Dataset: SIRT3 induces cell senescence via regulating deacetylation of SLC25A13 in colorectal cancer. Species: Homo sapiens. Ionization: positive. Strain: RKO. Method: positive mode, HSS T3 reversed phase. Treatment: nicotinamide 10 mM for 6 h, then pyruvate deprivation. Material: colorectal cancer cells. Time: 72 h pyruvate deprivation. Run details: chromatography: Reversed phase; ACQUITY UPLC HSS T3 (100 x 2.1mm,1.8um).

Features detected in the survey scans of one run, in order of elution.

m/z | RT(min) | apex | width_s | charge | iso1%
393.2723 | 13.34 | 3.7e5 | 4 | - | -
375.3040 | 13.34 | 3.4e5 | 4 | - | -
86.9508 | 13.34 | 3.4e5 | 4 | - | -
702.5320 | 13.34 | 3.4e5 | 10 | - | -
674.5082 | 13.34 | 2.7e5 | 15 | - | -
353.3224 | 13.34 | 2.4e5 | 10 | - | -
411.3421 | 13.34 | 2.4e5 | 5 | - | -
614.4802 | 13.36 | 1.2e6 | 11 | 1 | 42
658.5058 | 13.36 | 7.1e5 | 10 | 1 | 30
841.5922 | 13.36 | 2.5e5 | 6 | - | -
547.3576 | 13.36 | 2.4e5 | 6 | - | -
146.0822 | 13.36 | 2.4e5 | 7 | - | -
570.4544 | 13.38 | 1.9e6 | 10 | 1 | 31
123.0994 | 13.38 | 9.1e5 | 6 | - | -
140.0270 | 13.38 | 2.8e5 | 17 | - | -
526.4286 | 13.39 | 2.7e6 | 9 | 1 | 30
124.0818 | 13.39 | 5.1e5 | 18 | - | -
174.1269 | 13.39 | 4.6e5 | 5 | - | -
438.3764 | 13.41 | 3.5e6 | 8 | 1 | 24
482.4026 | 13.41 | 3.5e6 | 9 | 1 | 25
394.3505 | 13.41 | 3.1e6 | 8 | 1 | 19
357.2979 | 13.41 | 1.9e6 | 6 | - | -
228.2310 | 13.41 | 1.6e6 | 5 | - | -
350.3245 | 13.41 | 1.6e6 | 7 | 1 | 16
297.2884 | 13.41 | 8.6e5 | 5 | - | -
660.3999 | 13.41 | 5.9e5 | 5 | - | -
377.3238 | 13.41 | 5.1e5 | 8 | - | -
151.1223 | 13.41 | 4.6e5 | 12 | - | -
450.4279 | 13.41 | 3.3e5 | 11 | - | -
79.0215 | 13.41 | 3.1e5 | 11 | - | -
663.4492 | 13.42 | 1.5e6 | 5 | 1 | 48
137.1067 | 13.42 | 1.1e6 | 81 | - | -
356.3502 | 13.42 | 9.3e5 | 4 | - | -
521.3128 | 13.42 | 3.7e5 | 7 | - | -
124.0389 | 13.42 | 2.7e5 | 10 | - | -
228.1947 | 13.42 | 2.6e5 | 4 | - | -
354.3345 | 13.44 | 3.1e6 | 4 | - | -
194.1166 | 13.44 | 2.7e6 | 10 | - | -
416.1526 | 13.44 | 1.6e6 | 5 | - | -
499.3306 | 13.44 | 1.3e6 | 4 | - | -
